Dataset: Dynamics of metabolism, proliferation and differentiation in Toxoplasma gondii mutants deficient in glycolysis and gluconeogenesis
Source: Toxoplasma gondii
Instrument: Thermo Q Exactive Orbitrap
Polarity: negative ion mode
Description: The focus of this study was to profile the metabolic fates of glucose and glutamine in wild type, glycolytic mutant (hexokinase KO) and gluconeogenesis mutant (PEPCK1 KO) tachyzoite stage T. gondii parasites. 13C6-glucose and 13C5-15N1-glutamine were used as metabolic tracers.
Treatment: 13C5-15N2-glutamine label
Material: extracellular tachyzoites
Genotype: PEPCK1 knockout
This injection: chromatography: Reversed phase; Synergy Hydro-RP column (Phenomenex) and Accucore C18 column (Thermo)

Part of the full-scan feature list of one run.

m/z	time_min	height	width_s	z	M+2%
112.984	0.99	1.6e7	3	1	1
728.978	0.99	4.7e5	2	1	17
373.066	1.00	6.7e6	3	1	4
441.054	1.00	4.4e6	2	1	3
457.028	1.00	9.6e5	2	1	-
264.934	1.00	8.3e5	2	-	-
633.148	1.00	8.2e5	2	1	-
389.041	1.00	7.9e5	3	1	11
525.016	1.00	7.2e5	2	1	-
593.003	1.00	6.3e5	2	-	-
660.991	1.00	5.6e5	2	-	-
701.135	1.00	4.1e5	2	-	-
374.907	1.00	1.7e6	1	-	-
442.894	1.00	1.3e6	2	-	-
499.013	1.00	1.3e6	2	1	37
567.000	1.00	1.1e6	1	1	29
510.882	1.00	9.4e5	1	-	-
578.870	1.00	7.6e5	1	-	-
634.988	1.00	6.8e5	1	-	-
390.881	1.00	6.4e5	2	-	-
376.903	1.00	6.0e5	1	-	-
458.868	1.00	5.9e5	1	-	-
702.976	1.00	5.1e5	1	-	-
288.048	1.00	5.1e5	3	-	-
526.856	1.00	5.0e5	1	-	-
444.891	1.00	4.7e5	1	-	-
594.844	1.00	4.2e5	1	-	-
582.974	1.00	4.2e5	1	-	-
128.958	1.00	4.1e5	3	-	-
352.912	1.00	4.1e5	1	-	-
770.962	1.00	3.5e5	1	-	-
356.035	1.00	3.5e5	2	-	-
306.919	1.00	2.8e6	2	1	31
238.931	1.00	2.5e6	2	1	33
431.025	1.00	1.8e6	2	1	41
322.893	1.00	6.8e5	2	-	-
514.987	1.00	4.7e5	2	-	-
446.999	1.00	4.6e5	2	-	-
500.853	1.00	4.4e5	1	-	-
568.841	1.00	3.8e5	1	-	-
254.905	1.00	3.6e5	2	-	-
432.865	1.01	5.7e5	2	-	-
366.875	1.01	5.6e5	2	-	-
556.972	1.01	4.8e5	2	-	-
434.862	1.01	3.9e5	2	-	-
363.038	1.01	2.5e6	6	1	37
296.890	1.01	1.9e6	2	-	-
170.943	1.01	1.3e6	3	-	-
298.887	1.01	1.2e6	2	-	-
364.878	1.01	9.0e5	2	-	-
488.984	1.01	6.4e5	2	-	-
490.981	1.01	4.7e5	2	-	-
379.012	1.01	4.5e5	4	-	-
148.949	1.01	4.4e5	5	-	-
422.837	1.01	4.3e5	2	-	-
424.834	1.01	4.2e5	2	-	-
172.940	1.01	4.0e5	3	-	-
380.852	1.01	3.8e5	2	-	-
492.822	1.01	3.6e5	1	-	-
228.903	1.02	1.5e6	3	-	-
230.900	1.02	9.6e5	3	-	-
354.849	1.02	6.4e5	2	-	-
356.846	1.02	5.6e5	3	-	-
312.864	1.02	4.4e5	2	-	-
546.943	1.02	3.9e5	3	-	-
314.862	1.02	3.6e5	2	-	-
102.956	1.02	4.1e6	3	-	-
104.953	1.02	1.7e6	4	-	-
286.862	1.02	1.4e6	3	-	-
420.997	1.02	1.3e6	6	1	-
288.859	1.02	1.3e6	3	-	-
160.914	1.02	7.8e5	4	-	-
162.911	1.02	5.1e5	5	-	-
238.089	1.02	4.5e5	4	-	-
304.833	1.02	4.4e5	3	-	-
290.856	1.02	4.1e5	3	-	-
118.930	1.02	3.6e5	4	-	-
305.079	1.03	2.7e7	4	1	4
311.024	1.03	9.5e5	10	-	-
218.874	1.03	8.1e5	5	-	-
346.817	1.03	6.6e5	3	-	-
302.836	1.03	5.4e5	3	-	-
344.820	1.03	4.9e5	3	-	-
278.019	1.03	4.7e5	6	-	-
436.970	1.03	4.4e5	4	-	-
496.926	1.03	3.6e5	5	-	-
313.021	1.03	3.5e5	10	-	-
237.091	1.03	7.1e7	5	1	5
497.173	1.03	9.7e6	2	1	8
513.147	1.03	2.3e6	2	1	17
220.060	1.03	2.2e6	4	-	-
321.053	1.03	2.1e6	3	1	12
565.160	1.03	1.6e6	3	1	10
581.134	1.03	5.7e5	2	1	-
242.029	1.03	3.7e5	3	-	-
186.038	1.04	1.2e6	2	-	-
295.050	1.04	1.5e7	10	-	-
297.047	1.04	5.9e6	10	-	-
210.031	1.04	2.2e6	6	-	-
278.830	1.04	2.0e6	5	-	-
154.061	1.04	1.7e6	4	1	-
412.154	1.04	1.6e6	2	1	-
276.833	1.04	1.4e6	5	-	-
412.965	1.04	1.4e6	9	-	-
378.132	1.04	1.4e6	2	1	-
280.827	1.04	1.0e6	5	-	-
220.871	1.04	9.6e5	5	-	-
422.994	1.04	9.4e5	6	-	-
118.050	1.04	9.0e5	3	-	-
478.955	1.04	8.1e5	5	-	-
134.048	1.04	7.7e5	1	-	-
212.028	1.04	7.5e5	6	-	-
480.952	1.04	7.4e5	5	-	-
294.804	1.04	7.4e5	4	-	-
428.939	1.04	6.6e5	5	-	-
368.983	1.04	6.1e5	7	-	-
538.911	1.04	5.8e5	5	-	-
266.088	1.04	5.7e5	2	-	-
220.047	1.04	5.6e5	5	-	-
336.789	1.04	5.3e5	5	-	-
426.942	1.04	5.3e5	7	-	-
484.900	1.04	4.4e5	5	-	-
296.801	1.04	4.1e5	4	-	-
338.785	1.04	3.9e5	5	-	-
536.914	1.04	3.7e5	5	-	-
544.856	1.04	3.6e5	4	-	-
438.967	1.04	3.5e5	4	-	-
335.977	1.04	3.5e5	6	-	-
348.814	1.04	3.5e5	3	-	-
458.182	1.05	1.1e6	2	1	-
174.041	1.05	4.6e5	10	-	-
528.883	1.05	4.4e5	5	-	-
292.807	1.05	4.3e5	5	-	-
370.980	1.05	4.3e5	8	-	-
322.069	1.05	4.5e5	3	-	-
152.071	1.06	1.5e7	6	-	-
151.068	1.06	7.7e5	6	-	-
188.049	1.06	7.7e5	6	-	-
215.032	1.06	4.9e5	3	-	-
291.956	1.06	4.6e5	6	-	-
334.792	1.06	3.6e5	6	-	-
210.018	1.06	2.4e6	7	-	-
232.000	1.06	1.6e6	7	-	-
270.798	1.06	1.3e6	7	-	-
289.959	1.06	7.6e5	6	-	-
208.845	1.06	5.1e5	7	-	-
108.901	1.06	5.0e5	8	-	-
150.886	1.07	1.1e6	7	-	-
296.054	1.07	1.1e6	10	-	-
151.055	1.07	8.9e5	6	-	-
151.062	1.07	8.5e5	6	-	-
210.842	1.07	6.7e5	8	-	-
486.897	1.07	5.2e5	7	-	-
134.061	1.07	4.6e5	5	-	-
414.961	1.07	4.2e5	6	-	-
107.065	1.07	4.2e5	4	-	-
272.795	1.07	3.8e5	6	-	-
256.059	1.07	3.1e6	3	1	39
133.026	1.07	6.7e5	7	-	-
152.882	1.08	1.1e6	7	-	-
468.926	1.08	8.7e5	6	-	-
267.990	1.08	6.4e5	9	-	-
269.987	1.08	5.0e5	8	-	-
282.778	1.08	4.2e5	7	-	-
110.898	1.08	3.7e5	8	-	-
152.059	1.08	1.7e7	6	-	-
195.050	1.08	2.7e6	4	1	-
353.009	1.08	2.1e6	9	1	69
268.801	1.08	1.9e6	7	-	-
410.968	1.08	1.2e6	8	-	-
266.804	1.08	1.2e6	7	-	-
470.923	1.08	1.2e6	7	-	-
134.046	1.08	1.1e6	2	-	-
132.867	1.08	8.5e5	2	-	-
284.775	1.08	7.2e5	8	-	-
472.920	1.08	6.0e5	6	-	-
199.969	1.08	5.4e5	3	-	-
194.999	1.08	5.2e5	6	-	-
286.772	1.08	4.9e5	8	-	-
147.042	1.08	4.9e5	6	-	-
221.851	1.08	4.4e5	2	1	91
475.191	1.08	4.2e5	10	-	-
326.760	1.08	3.7e5	4	-	-
613.090	1.08	3.7e5	6	-	-
137.039	1.08	4.2e6	7	-	-
212.015	1.08	8.6e5	6	-	-
233.997	1.08	5.6e5	7	-	-
298.051	1.08	4.5e5	10	-	-
555.131	1.08	3.8e5	10	-	-
135.033	1.08	3.7e5	6	-	-
136.042	1.08	3.6e5	5	-	-
161.841	1.09	5.2e5	8	-	-
291.037	1.09	4.5e5	3	-	-
160.841	1.10	2.2e7	18	-	-
233.078	1.10	1.4e7	2	1	1
203.067	1.10	4.9e6	2	1	-
302.066	1.10	4.0e6	2	1	33
173.056	1.10	1.2e6	2	-	-
201.087	1.10	9.5e5	3	-	-
229.083	1.10	8.5e5	3	-	-
146.045	1.10	6.9e5	5	-	-
260.089	1.10	4.3e5	3	-	-
171.077	1.10	3.5e5	3	-	-
162.838	1.10	2.2e7	18	1	30
137.027	1.10	1.2e7	4	-	-
247.093	1.10	9.1e6	2	1	1
261.073	1.10	8.5e6	3	1	1
217.083	1.10	5.9e6	6	1	-
275.089	1.10	4.5e6	3	1	-
133.013	1.10	2.7e6	3	1	30
231.062	1.10	1.8e6	3	1	-
279.039	1.10	1.8e6	3	1	31
274.105	1.10	1.5e6	3	1	-
211.108	1.10	9.1e5	5	-	-
243.098	1.10	8.9e5	3	-	-
304.115	1.10	6.5e5	2	-	-
119.016	1.10	6.5e5	10	-	-
269.054	1.10	6.1e5	2	-	-
239.044	1.10	6.0e5	2	-	-
318.131	1.10	5.5e5	3	-	-
258.110	1.10	5.3e5	3	-	-
319.031	1.10	5.2e5	5	-	-
136.023	1.10	4.6e5	4	-	-
310.081	1.10	3.7e5	3	-	-
187.072	1.12	1.2e6	6	-	-
182.045	1.12	8.9e5	4	-	-
205.839	1.13	1.9e6	4	-	-
207.836	1.13	1.8e6	4	-	-
150.030	1.13	1.3e6	7	-	-
246.081	1.13	6.6e5	6	-	-
209.833	1.13	5.9e5	4	-	-
157.862	1.13	3.5e5	3	-	-
294.891	1.14	1.1e6	3	-	-
296.888	1.14	9.7e5	4	-	-
194.004	1.16	7.3e5	6	-	-
415.010	1.16	5.4e5	7	-	-
156.924	1.16	4.6e5	18	-	-
134.048	1.16	2.2e7	6	-	-
197.807	1.16	1.2e7	5	1	46
195.810	1.16	9.4e6	6	-	-
245.078	1.16	6.6e6	6	-	-
231.098	1.16	3.4e6	5	1	-
259.094	1.16	3.1e6	4	1	-
128.034	1.16	2.6e6	6	1	-
192.007	1.16	2.4e6	6	-	-
154.927	1.16	1.4e6	20	-	-
158.846	1.16	1.3e6	19	-	-
201.801	1.16	1.2e6	6	-	-
133.045	1.16	1.1e6	4	-	-
147.029	1.16	7.4e5	6	-	-
253.060	1.16	6.8e5	6	-	-
166.832	1.16	6.7e5	18	-	-
193.815	1.16	6.1e5	6	-	-
135.970	1.16	5.0e5	6	-	-
188.056	1.16	4.9e5	5	-	-
202.036	1.16	4.5e5	8	-	-
357.051	1.16	7.4e5	12	-	-
170.025	1.16	6.0e5	5	-	-
187.041	1.16	5.2e5	2	-	-
195.033	1.16	3.9e5	9	-	-
303.037	1.16	3.6e5	7	-	-
152.046	1.16	3.5e5	6	-	-
335.069	1.17	6.2e5	14	-	-
133.045	1.18	1.1e6	4	-	-
201.057	1.18	4.0e5	3	-	-
330.131	1.19	4.5e5	10	1	-
212.886	1.19	4.1e5	15	-	-
254.080	1.22	2.8e6	5	-	-
256.077	1.22	9.0e5	4	-	-
245.114	1.23	1.1e6	4	1	-
302.136	1.23	7.3e5	5	1	-
338.113	1.23	4.9e5	6	-	-
117.018	1.23	3.5e6	6	-	-
120.028	1.23	8.4e5	6	-	-
344.146	1.23	5.8e5	3	1	-
281.106	1.23	5.2e5	4	-	-
121.032	1.24	1.8e7	6	-	-
305.081	1.24	2.8e6	6	-	-
119.025	1.24	1.1e6	6	-	-
225.088	1.24	9.8e5	3	1	-
277.060	1.24	8.1e5	6	-	-
318.113	1.24	7.0e5	4	1	6
314.136	1.24	6.8e5	5	1	-
227.140	1.24	5.7e5	3	1	-
401.168	1.24	4.4e5	3	1	-
200.973	1.24	3.9e5	6	-	-
276.062	1.24	3.7e5	3	-	-
218.103	1.24	1.0e7	5	1	-
178.991	1.24	1.3e6	6	-	-
304.097	1.24	6.7e5	4	1	-
129.018	1.24	5.0e5	10	-	-
342.167	1.24	4.9e5	4	1	-
180.988	1.24	4.5e5	6	-	-
145.050	1.25	5.0e5	47	-	-
306.085	1.25	3.5e5	5	-	-
319.097	1.26	3.1e6	6	-	-
357.041	1.28	3.6e5	11	-	-
320.101	1.28	3.8e5	6	-	-
128.034	1.29	7.2e5	5	-	-
197.807	1.32	1.2e7	8	1	48
195.810	1.32	9.9e6	8	-	-
201.801	1.32	1.3e6	8	-	-
193.815	1.32	6.0e5	9	-	-
154.918	1.33	5.7e5	20	-	-
164.956	1.33	5.0e5	59	-	-
127.039	1.33	4.2e5	13	-	-
255.822	1.40	7.6e5	14	-	-
257.819	1.42	7.3e5	15	-	-
134.048	1.72	4.1e5	2	-	-
218.103	1.81	6.2e5	6	1	-
305.081	2.33	1.2e6	9	-	-
319.097	2.64	1.3e6	9	-	-
104.024	2.68	3.5e5	11	-	-
235.926	3.00	8.4e5	456	-	-
127.039	3.77	4.5e5	205	-	-
127.039	4.98	4.6e5	21	-	-
145.049	5.99	4.2e5	221	-	-
127.039	6.52	5.2e5	89	-	-
152.977	6.52	3.6e5	300	-	-
127.039	6.69	4.4e5	7	-	-
127.039	6.80	4.8e5	6	-	-
127.039	6.92	4.9e5	4	-	-
145.049	6.93	4.4e5	32	-	-
172.867	6.93	5.5e5	655	-	-
127.039	6.94	5.7e5	22	-	-
152.977	7.03	3.8e5	25	-	-
127.039	7.36	5.2e5	9	-	-
320.886	7.36	4.1e5	617	1	-
152.977	7.36	3.7e5	48	-	-
127.039	7.61	4.6e5	14	-	-
127.039	7.69	4.7e5	1	-	-
127.039	7.80	5.0e5	9	-	-
127.039	7.89	4.5e5	3	-	-
127.039	7.93	4.5e5	3	-	-
127.039	7.99	4.7e5	7	-	-
127.039	8.15	5.9e5	20	-	-
152.977	8.23	3.6e5	12	-	-
127.039	8.49	4.9e5	7	-	-
127.039	8.60	5.6e5	16	-	-
152.977	8.70	3.8e5	41	-	-
187.097	8.76	2.2e6	385	1	-
128.877	8.77	3.6e5	25	-	-
127.039	8.80	5.5e5	3	-	-
127.039	8.87	4.9e5	3	-	-
126.880	8.89	5.2e5	478	-	-
127.039	9.01	5.0e5	10	-	-
137.023	9.11	3.7e5	448	-	-
170.870	9.21	7.9e5	669	-	-
136.909	9.63	3.7e5	678	-	-
126.880	9.64	5.2e5	9	-	-
170.832	9.69	1.5e6	485	1	56
168.835	9.69	9.8e5	459	-	-
126.880	9.69	5.1e5	8	-	-
126.880	9.86	4.8e5	11	-	-
223.798	9.86	3.9e5	9	-	-
201.112	10.02	4.1e5	18	-	-
126.880	10.04	5.5e5	10	-	-
180.899	10.19	9.3e5	674	-	-
126.880	10.46	4.9e5	5	-	-
126.880	10.53	4.7e5	3	-	-
230.955	10.61	3.8e5	601	-	-
154.973	10.61	8.2e5	556	-	-
126.880	10.61	5.0e5	10	-	-
128.877	10.61	3.6e5	162	-	-
326.903	10.66	4.6e5	572	-	-
126.880	10.79	4.5e5	4	-	-
215.128	10.80	8.5e5	6	-	-
126.880	10.87	4.6e5	43	-	-
174.955	10.90	5.8e6	688	-	-
190.928	10.90	2.8e6	654	-	-
180.972	10.90	1.6e6	638	-	-
242.943	10.90	1.4e6	570	-	-
146.937	10.90	1.3e6	695	-	-
258.916	10.90	6.7e5	615	1	-
129.018	10.95	5.0e5	162	-	-
131.034	10.95	4.4e5	382	-	-
242.176	10.97	2.7e6	4	1	-
303.217	10.99	6.0e5	5	-	-
329.233	11.00	4.9e5	7	1	-
445.114	11.01	1.5e6	5	1	5
227.128	11.22	3.6e5	6	1	-
303.217	11.26	3.6e6	5	1	2
339.194	11.26	3.8e5	4	1	35
371.205	11.27	5.0e5	4	1	-
223.798	11.43	4.3e5	8	-	-
229.144	11.49	4.3e5	6	1	-
244.061	11.53	3.8e5	5	1	-
127.039	11.67	8.1e5	198	-	-
143.034	11.67	3.7e5	162	-	-
305.118	11.76	7.7e5	4	1	-
164.926	11.80	1.3e6	685	-	-
145.049	11.80	6.2e5	386	-	-
166.923	11.86	4.1e5	620	-	-
103.039	11.91	8.4e5	314	-	-
331.249	12.05	3.1e6	4	1	2
399.236	12.05	3.7e5	4	-	-
223.798	12.12	6.3e5	6	-	-
244.061	12.14	3.7e5	5	-	-
243.160	12.19	1.5e6	5	1	-
221.800	12.25	4.2e5	9	-	-
